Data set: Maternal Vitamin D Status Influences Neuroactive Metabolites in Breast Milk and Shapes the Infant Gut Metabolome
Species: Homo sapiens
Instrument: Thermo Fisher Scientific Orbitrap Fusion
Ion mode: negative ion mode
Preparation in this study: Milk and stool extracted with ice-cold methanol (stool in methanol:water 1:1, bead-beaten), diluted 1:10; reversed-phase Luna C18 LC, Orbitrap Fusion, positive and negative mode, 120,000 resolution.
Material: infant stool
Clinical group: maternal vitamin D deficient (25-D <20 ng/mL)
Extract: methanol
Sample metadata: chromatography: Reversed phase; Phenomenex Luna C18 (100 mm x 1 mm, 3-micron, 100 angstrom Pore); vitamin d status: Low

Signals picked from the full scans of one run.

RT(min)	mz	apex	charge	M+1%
14.82	171.0451	2.0e4	-	-
14.82	270.1065	1.8e4	-	-
14.82	117.0192	5.2e4	-	-
14.82	243.0874	4.7e4	1	15
14.82	162.9824	4.3e4	-	-
14.84	508.0225	2.0e4	-	-
14.85	146.9385	4.8e4	-	-
14.85	255.1140	2.9e4	-	-
14.85	117.0192	5.9e4	-	-
14.86	131.0713	4.7e4	-	-
14.86	331.1297	3.0e4	1	21
14.88	121.0294	4.0e4	-	-
14.88	193.0506	1.9e4	1	15
14.89	131.0713	4.7e4	-	-
14.89	221.0819	2.1e4	1	11
14.90	146.9233	1.7e4	-	-
14.92	112.9855	6.6e4	-	-
14.92	313.1193	2.5e4	-	-
14.92	225.1132	1.7e4	-	-
14.93	220.0979	8.4e4	1	13
14.93	539.2499	3.0e4	1	32
14.94	259.1089	2.2e4	-	-
14.95	117.9286	4.1e4	-	-
14.97	146.9386	4.6e4	-	-
14.98	201.1133	5.2e4	1	12
14.98	144.0665	6.6e4	-	-
14.98	283.1187	3.0e4	-	-
14.99	145.0506	4.7e4	-	-
15.00	245.1395	2.2e4	-	-
15.01	207.9312	9.4e4	1	5
15.02	227.0925	6.5e4	-	-
15.02	187.0976	5.8e4	-	-
15.04	121.0294	3.9e4	-	-
15.04	459.1693	1.8e4	-	-
15.04	243.1238	1.6e4	-	-
15.05	144.0666	7.1e4	-	-
15.06	286.0390	4.6e4	1	14
15.07	499.3277	2.3e4	-	-
15.08	145.9307	1.0e5	1	4
15.08	117.9286	4.2e4	-	-
15.09	179.0350	2.3e4	-	-
15.10	331.1297	1.7e4	-	-
15.11	112.9855	7.3e4	-	-
15.11	117.0192	5.8e4	-	-
15.11	199.0976	3.3e4	-	-
15.11	237.1132	2.9e4	-	-
15.11	398.0813	2.0e4	-	-
15.12	144.0666	6.4e4	-	-
15.12	255.1140	2.3e4	1	22
15.13	130.0590	4.8e4	-	-
15.13	145.0506	4.7e4	-	-
15.13	121.0294	3.7e4	-	-
15.15	117.0192	5.4e4	-	-
15.17	259.0137	2.6e4	-	-
15.18	112.9855	6.8e4	-	-
15.18	274.9861	3.2e4	1	10
15.18	151.0400	2.3e4	-	-
15.19	197.0432	3.4e4	-	-
15.20	117.0192	5.7e4	-	-
15.21	116.0505	3.8e4	-	-
15.23	244.9987	3.6e4	-	-
15.23	436.0856	2.0e4	-	-
15.23	137.0009	1.8e4	-	-
15.24	553.3384	5.9e4	1	33
15.24	116.0505	4.9e4	-	-
15.24	432.2965	1.8e4	1	35
15.26	471.2866	6.3e4	-	-
15.27	568.1972	4.0e4	1	39
15.27	121.0294	3.8e4	1	9
15.29	459.2518	2.9e4	1	29
15.30	112.9855	6.9e4	-	-
15.30	188.0353	5.8e4	-	-
15.30	116.0505	5.0e4	-	-
15.31	145.0506	4.4e4	-	-
15.31	491.2626	3.3e4	-	-
15.31	611.3367	2.7e4	-	-
15.34	173.0819	2.7e4	-	-
15.34	513.3434	2.4e4	1	35
15.35	223.0284	3.2e4	-	-
15.37	117.0192	5.8e4	-	-
15.37	362.9829	1.7e4	-	-
15.38	523.2549	2.1e4	1	29
15.38	453.2857	2.6e4	1	22
15.38	263.0232	1.8e4	-	-
15.39	112.9855	7.2e4	-	-
15.39	145.0506	4.8e4	-	-
15.41	144.0666	6.8e4	-	-
15.41	117.0192	5.6e4	-	-
15.41	202.0715	1.9e4	-	-
15.43	362.9556	1.8e4	-	-
15.45	145.9307	1.0e5	-	-
15.46	145.0506	4.4e4	-	-
15.46	308.0986	2.0e4	-	-
15.47	202.1163	3.7e4	-	-
15.48	192.9288	2.3e4	-	-
15.48	273.1709	1.9e4	1	16
15.49	540.2751	4.2e4	1	25
15.50	505.2444	7.4e4	1	31
15.51	184.9843	2.8e4	-	-
15.51	112.9855	6.7e4	-	-
15.52	171.1027	1.8e4	-	-
15.53	362.9566	1.7e4	-	-
15.55	285.0831	5.7e4	1	11
15.55	187.0976	4.7e4	-	-
15.55	239.0776	2.5e4	-	-
15.56	117.0192	6.3e4	-	-
15.57	138.0196	2.1e4	-	-
15.58	192.9288	2.7e4	-	-
15.58	112.9855	7.4e4	-	-
15.61	112.9855	7.4e4	-	-
15.61	145.0506	4.7e4	-	-
15.61	117.0556	2.1e4	-	-
15.62	144.0666	6.7e4	-	-
15.62	249.1496	1.7e4	-	-
15.65	112.9855	7.6e4	-	-
15.66	190.9284	8.4e4	-	-
15.69	421.2594	4.6e4	-	-
15.70	467.2650	5.0e4	1	26
15.71	144.0666	7.2e4	-	-
15.71	627.3427	2.5e4	-	-
15.72	117.0192	5.8e4	-	-
15.73	498.2685	2.1e4	1	26
15.73	242.1843	1.8e4	-	-
15.74	144.1030	4.6e4	-	-
15.74	386.2909	4.2e4	1	21
15.74	340.2852	3.0e4	1	21
15.74	117.9286	3.8e4	-	-
15.74	362.9823	1.7e4	-	-
15.75	384.2752	6.7e4	1	23
15.75	188.0928	6.7e4	1	9
15.75	287.1864	4.8e4	1	17
15.75	621.2084	1.8e4	1	35
15.75	362.9556	1.8e4	-	-
15.79	129.0557	1.2e5	-	-
15.80	112.9855	7.5e4	-	-
15.81	117.9286	4.3e4	1	9
15.82	117.0192	5.4e4	-	-
15.83	144.0666	6.7e4	-	-
15.83	297.1243	2.3e4	-	-
15.85	481.2376	2.6e4	1	26
15.86	121.0294	3.5e4	-	-
15.86	253.1347	1.8e4	-	-
15.87	117.0192	5.9e4	-	-
15.88	207.9311	7.1e4	-	-
15.89	362.9552	1.9e4	-	-
15.89	145.0506	4.4e4	-	-
15.92	129.0557	1.2e5	-	-
15.92	174.9561	8.4e4	-	-
15.92	424.2784	2.7e4	-	-
15.94	423.2750	1.1e5	-	-
15.94	481.2444	1.7e4	-	-
15.95	457.2377	2.8e4	-	-
15.95	611.3432	1.8e4	1	33
15.96	117.0192	5.9e4	-	-
15.98	121.0294	3.4e4	-	-
15.99	213.1132	1.8e4	-	-
16.00	174.9561	9.1e4	-	-
16.00	112.9855	7.6e4	-	-
16.01	145.0506	4.6e4	-	-
16.01	146.0723	2.6e4	-	-
16.02	362.9825	1.9e4	-	-
16.02	129.0557	1.2e5	-	-
16.03	174.9561	8.6e4	-	-
16.03	461.1851	4.9e4	-	-
16.03	161.0456	2.6e4	-	-
16.05	144.0666	7.0e4	-	-
16.05	117.0192	6.2e4	-	-
16.05	499.3277	4.4e4	-	-
16.06	145.0506	4.7e4	1	9
16.06	401.0776	2.5e4	-	-
16.06	362.9558	1.9e4	-	-
16.09	521.3233	2.1e4	1	36
16.10	144.0666	6.7e4	-	-
16.11	145.0506	4.8e4	-	-
16.11	112.9855	7.8e4	-	-
16.11	535.3390	2.3e4	-	-
16.13	117.0192	5.9e4	-	-
16.13	546.2897	2.1e4	-	-
16.14	297.1243	2.0e4	-	-
16.14	362.9824	1.8e4	-	-
16.15	241.0507	1.9e4	-	-
16.16	117.0192	5.7e4	-	-
16.18	144.0666	6.6e4	-	-
16.19	289.1211	2.2e4	-	-
16.20	174.9561	8.5e4	-	-
16.20	353.0311	2.2e4	-	-
16.21	163.0401	5.6e4	-	-
16.22	552.3543	3.8e4	1	37
16.24	313.1193	2.5e4	1	21
16.24	121.0294	3.5e4	-	-
16.24	211.0976	1.8e4	-	-
16.26	423.2750	1.3e5	1	25
16.26	145.0506	4.3e4	-	-
16.26	362.9829	2.0e4	-	-
16.27	112.9855	7.2e4	-	-
16.27	202.0513	5.0e4	-	-
16.28	144.0666	6.5e4	-	-
16.28	117.0192	5.8e4	-	-
16.28	629.3538	1.9e4	-	-
16.33	567.3161	2.1e4	-	-
16.35	362.9827	2.3e4	-	-
16.35	443.2568	2.3e4	1	32
16.36	483.2534	8.7e4	-	-
16.36	117.0192	5.7e4	-	-
16.36	475.2677	2.9e4	-	-
16.38	112.9855	7.6e4	-	-
16.38	145.0506	4.3e4	-	-
16.38	484.2567	2.2e4	1	19
16.39	508.3280	2.4e4	-	-
16.41	514.3467	2.2e4	1	17
16.41	117.0192	6.1e4	-	-
16.42	112.9855	8.1e4	-	-
16.43	481.3170	1.7e4	1	31
16.47	145.0506	4.7e4	-	-
16.48	366.1740	1.7e4	-	-
16.50	112.9855	7.6e4	-	-
16.51	144.0666	6.8e4	-	-
16.51	117.0192	5.9e4	-	-
16.51	242.1762	3.7e4	1	17
16.51	467.2649	2.6e4	-	-
16.52	362.9555	2.1e4	-	-
16.53	145.0506	4.5e4	-	-
16.54	613.3588	6.9e4	1	33
16.54	117.9286	3.8e4	-	-
16.54	503.2321	3.7e4	1	45
16.55	112.9855	8.0e4	-	-
16.55	362.2909	6.7e4	1	23
16.55	461.1850	2.2e4	1	32
16.56	362.9832	1.9e4	-	-
16.57	253.1446	1.8e4	-	-
16.59	145.0506	4.2e4	-	-
16.59	353.0597	2.2e4	-	-
16.61	436.2703	3.5e4	1	30
16.61	362.9553	2.1e4	-	-
16.62	324.0330	3.1e4	-	-
16.63	117.0192	5.6e4	-	-
16.64	145.0506	4.1e4	-	-
16.64	353.0311	2.3e4	-	-
16.64	509.3313	5.7e4	1	15
16.64	439.1768	1.8e4	-	-
16.66	469.1326	6.7e4	-	-
16.66	295.9938	2.1e4	-	-
16.67	112.9855	8.4e4	-	-
16.67	117.9286	3.7e4	-	-
16.67	522.3073	3.3e4	-	-
16.67	466.1348	2.4e4	-	-
16.68	174.9561	7.7e4	-	-
16.68	643.3694	2.6e4	1	40
16.68	194.9886	2.2e4	-	-
16.69	470.1272	2.5e4	-	-
16.69	403.2487	2.4e4	1	33
16.69	450.0697	1.9e4	-	-
16.70	145.0506	4.3e4	-	-
16.70	362.9823	2.2e4	-	-
16.70	567.3170	2.0e4	1	39
16.71	144.0666	6.9e4	-	-
16.71	449.2544	2.8e4	-	-
16.71	118.9925	1.9e4	-	-
16.71	112.9855	7.9e4	-	-
16.71	217.0423	2.6e4	1	17
16.71	353.0311	2.2e4	-	-
16.72	640.3334	2.3e4	-	-
16.75	117.9286	3.7e4	-	-
16.75	343.9960	3.5e4	-	-
16.76	458.1015	1.2e5	1	18
16.76	584.2320	2.3e4	-	-
16.76	362.9556	2.2e4	-	-
16.77	402.0103	2.8e4	-	-
16.77	610.3592	2.0e4	-	-
16.78	112.9855	7.8e4	-	-
16.78	464.3016	5.8e4	1	38
16.78	174.9561	7.8e4	-	-
16.78	117.0192	6.2e4	-	-
16.78	117.9286	3.7e4	-	-
16.79	481.3170	1.9e4	-	-
16.80	277.0039	2.8e4	-	-
16.80	583.3119	2.8e4	1	35
16.80	227.1289	2.4e4	-	-
16.81	460.0985	4.9e4	-	-
16.81	121.0294	3.0e4	-	-
16.81	455.2918	1.6e4	-	-
16.82	174.9561	7.0e4	-	-
16.82	342.1740	4.6e4	1	22
16.82	145.0506	4.4e4	-	-
16.83	277.9963	2.7e4	-	-
16.83	401.0776	2.3e4	1	35
16.85	514.3467	4.0e4	1	21
16.86	306.0226	5.0e4	-	-
16.86	146.9386	5.0e4	-	-
16.86	553.3384	2.1e4	1	34
16.87	261.0256	1.9e4	-	-
16.88	407.2800	2.5e4	1	36
16.89	174.9561	7.5e4	-	-
16.90	117.9286	3.8e4	-	-
16.92	362.9828	2.3e4	-	-
16.93	174.9561	7.8e4	-	-
16.93	145.0506	4.5e4	-	-
16.96	550.3209	5.2e4	1	36
16.96	362.9554	2.2e4	-	-
16.96	145.0506	4.2e4	-	-
16.97	117.0192	5.7e4	1	7
16.98	341.9990	8.3e4	1	10
16.98	174.9561	7.6e4	-	-
16.98	448.0727	2.8e4	-	-
16.99	163.0401	1.8e4	-	-
17.00	539.3227	4.7e4	1	32
17.01	331.9704	3.9e4	-	-
17.01	393.2643	2.7e4	1	34
17.02	117.0192	5.9e4	-	-
17.02	333.9674	2.4e4	-	-
17.03	112.9855	8.7e4	-	-
17.03	144.0666	6.6e4	-	-
17.04	145.0506	4.9e4	-	-
17.04	117.9286	3.7e4	-	-
17.04	362.9555	2.4e4	-	-
17.06	613.3588	3.7e4	-	-
17.08	267.1603	5.0e4	1	19
17.09	416.3015	2.1e4	1	29
17.10	481.3170	5.2e4	-	-
17.10	511.2913	3.0e4	1	30
17.11	362.9553	2.2e4	-	-
17.12	368.1896	1.1e5	1	19
17.12	112.9855	8.8e4	-	-
17.12	117.9286	3.8e4	-	-
17.12	121.0294	3.2e4	-	-
17.12	362.9828	2.3e4	-	-
17.13	405.2644	8.1e4	1	26
17.15	482.3204	1.8e4	-	-
17.16	530.2794	2.4e4	-	-
17.16	145.0506	4.4e4	-	-
17.16	117.9286	3.7e4	-	-
17.18	362.9831	2.5e4	-	-
17.18	478.3173	8.2e4	-	-
17.21	117.0192	5.6e4	-	-
17.22	112.9855	8.3e4	-	-
17.22	362.9549	2.4e4	-	-
17.22	479.3207	2.3e4	-	-
17.22	145.0506	4.8e4	1	7
17.23	362.9825	2.1e4	-	-
17.25	341.1085	1.9e4	-	-
17.26	362.9831	2.1e4	-	-
17.28	145.9307	9.0e4	1	3
17.29	362.9557	2.4e4	-	-
17.29	570.3432	2.2e4	-	-
17.32	501.2164	3.0e4	1	28
17.33	174.9561	7.5e4	-	-
17.34	144.0666	6.8e4	-	-
17.34	117.0192	6.4e4	-	-
17.34	305.6261	2.1e4	-	-
17.35	117.9286	3.6e4	1	9
17.36	144.0666	6.6e4	-	-
17.36	144.9918	2.2e4	-	-
17.38	174.9561	7.7e4	-	-
17.38	305.1244	5.6e4	-	-
17.38	145.0506	4.2e4	-	-
17.38	362.9827	2.1e4	-	-
17.39	112.9855	8.5e4	-	-
17.39	117.0192	5.5e4	-	-
17.39	267.1603	2.6e4	-	-
17.39	388.1175	2.2e4	-	-
17.41	117.9286	3.9e4	-	-
17.41	145.0506	4.2e4	-	-
17.42	362.9564	2.3e4	-	-
17.44	112.9855	8.4e4	-	-
17.44	387.2861	7.4e4	1	24
17.44	117.0192	5.9e4	-	-
17.44	144.9234	2.1e4	-	-
17.46	145.0506	3.9e4	1	11
17.47	174.9560	7.8e4	-	-
17.48	117.9286	4.0e4	-	-
17.48	362.9549	1.9e4	-	-
17.49	599.2508	2.1e4	1	43
17.50	445.1900	3.0e4	1	30
17.51	241.1446	2.2e4	-	-
17.53	443.2568	2.5e4	-	-
17.53	408.2834	2.1e4	1	19
17.53	121.0294	2.9e4	-	-
17.54	475.2677	3.0e4	1	25
17.55	407.2800	8.4e4	-	-
17.55	366.1739	3.2e4	1	24
17.56	362.9826	2.3e4	-	-
17.58	481.3170	5.9e4	-	-
17.58	288.6195	6.7e4	-	-
17.58	368.1896	5.0e4	1	20
17.58	343.1183	3.5e4	1	20
17.59	362.9555	2.1e4	-	-
17.60	112.9855	8.2e4	-	-
17.60	117.0192	5.8e4	-	-
17.60	145.0506	4.2e4	-	-
17.60	482.3204	2.1e4	-	-
17.63	174.9561	7.3e4	-	-
17.63	146.9233	2.0e4	-	-
17.64	162.9824	4.4e4	-	-
17.67	112.9855	8.5e4	-	-
17.67	221.0819	5.3e4	1	13
17.68	362.9554	2.3e4	-	-
17.68	180.8401	1.9e4	-	-
17.69	144.0666	6.7e4	-	-
17.71	117.9286	3.8e4	-	-
17.71	473.2392	2.9e4	1	31
